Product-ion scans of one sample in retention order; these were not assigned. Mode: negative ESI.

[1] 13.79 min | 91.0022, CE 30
72.3511 999
68.3273 573
67.4319 559
87.4882 556
64.3123 528
83.4732 522

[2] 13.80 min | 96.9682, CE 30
78.9574 999
79.9556 70
70.4211 66

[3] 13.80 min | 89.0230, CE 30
89.0232 999
70.3954 272
61.4399 96
72.9402 73
50.6209 72

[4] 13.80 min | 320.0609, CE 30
174.0242 999
302.0504 882
175.0189 823
188.0392 639
189.0360 522
298.9917 472
278.9885 455
131.0123 372
254.9864 354
300.9926 331
288.0338 295
204.9881 291
258.9995 273
303.0487 266
214.9942 265
260.9956 251
276.0549 233
281.0061 228
238.9922 219
258.0453 218
236.9968 216
216.9874 200
145.0284 181
130.0166 171
232.9857 142
245.0230 134
72.9857 118
121.8965 116

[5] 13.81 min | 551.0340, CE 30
366.9975 999
346.9892 680
387.0071 580
326.9869 383
340.9814 320
407.0173 215
390.9876 171
410.9951 169
430.9872 160
146.8427 157
378.2964 144
169.8148 132
50.0767 130
53.0084 119
114.0609 118
69.0503 113

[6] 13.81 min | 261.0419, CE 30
130.0166 999
131.0122 596
129.0198 255
218.0308 231
217.0356 158
261.0431 89
243.0304 87
244.0289 80
219.0264 37

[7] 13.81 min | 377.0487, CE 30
330.0483 999
331.0453 864
310.0426 654
175.0193 645
311.0391 560
232.0139 471
155.0136 464
316.9843 439
96.9911 348
233.0089 321
336.9872 303
292.9810 276
176.0206 191
156.0141 189
289.0892 189
356.9793 184
177.0172 147
157.0096 134
71.0100 131
312.0356 120
105.0168 108
313.0313 101
231.0115 96
98.9883 95
358.0372 92
290.9867 89
97.9907 87
153.0174 75

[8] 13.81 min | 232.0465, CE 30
232.0474 999
87.0052 54
102.0040 31
115.9193 28
86.0092 27
99.9243 26
101.0209 24
187.0430 18
192.9898 15
116.9273 15
100.0248 14
152.9833 14
210.9992 13
102.9997 13
187.8707 12
212.9959 12
186.9339 10
190.9915 10
144.9225 9
204.9881 9
185.8742 9
214.0376 8
166.9917 7
200.0194 7
143.9510 7
68.9942 6
214.8686 6
201.0185 6

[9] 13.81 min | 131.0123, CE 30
52.7611 999
85.5113 988
113.8878 961
72.9839 930
80.7123 927
55.4430 918
58.8605 874
78.3928 805
81.6097 803

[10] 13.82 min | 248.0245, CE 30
202.0197 999
218.0309 850
203.0148 719
174.0243 693
219.0267 518
175.0193 506
228.9901 214
173.0270 198
201.0225 182
131.0123 181
217.0326 177
130.0163 168
220.0304 167
102.9997 122
226.9917 121
221.0235 70
206.9874 59
176.9971 59
112.9848 55
117.0161 52
115.0190 50
102.0036 44
157.0077 44
156.0123 42
188.9969 39
200.0220 37
185.8742 33
73.9925 31

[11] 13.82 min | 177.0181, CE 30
92.9945 999
113.0006 894
132.0118 753
69.8905 697
131.0151 519
177.0172 350
130.0166 181
147.9647 161

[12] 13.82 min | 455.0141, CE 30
310.9918 999
290.9863 647
331.0009 580
374.9893 344
414.9913 305
354.9853 252
304.9844 238
334.9765 170
346.9962 170
455.0140 135
328.9813 122
394.9849 119
450.3096 100
101.0093 90
366.9788 89

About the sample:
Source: Homo sapiens
Instrument: Agilent 6545 QTOF
Preparation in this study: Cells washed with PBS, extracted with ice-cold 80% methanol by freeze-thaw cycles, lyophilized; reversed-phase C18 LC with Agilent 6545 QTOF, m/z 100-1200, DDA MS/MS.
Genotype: KDM2B knockdown (shKDM2B)
Material: breast cancer cells
Extract: 80% methanol
Strain: MDA-MB-231
Sample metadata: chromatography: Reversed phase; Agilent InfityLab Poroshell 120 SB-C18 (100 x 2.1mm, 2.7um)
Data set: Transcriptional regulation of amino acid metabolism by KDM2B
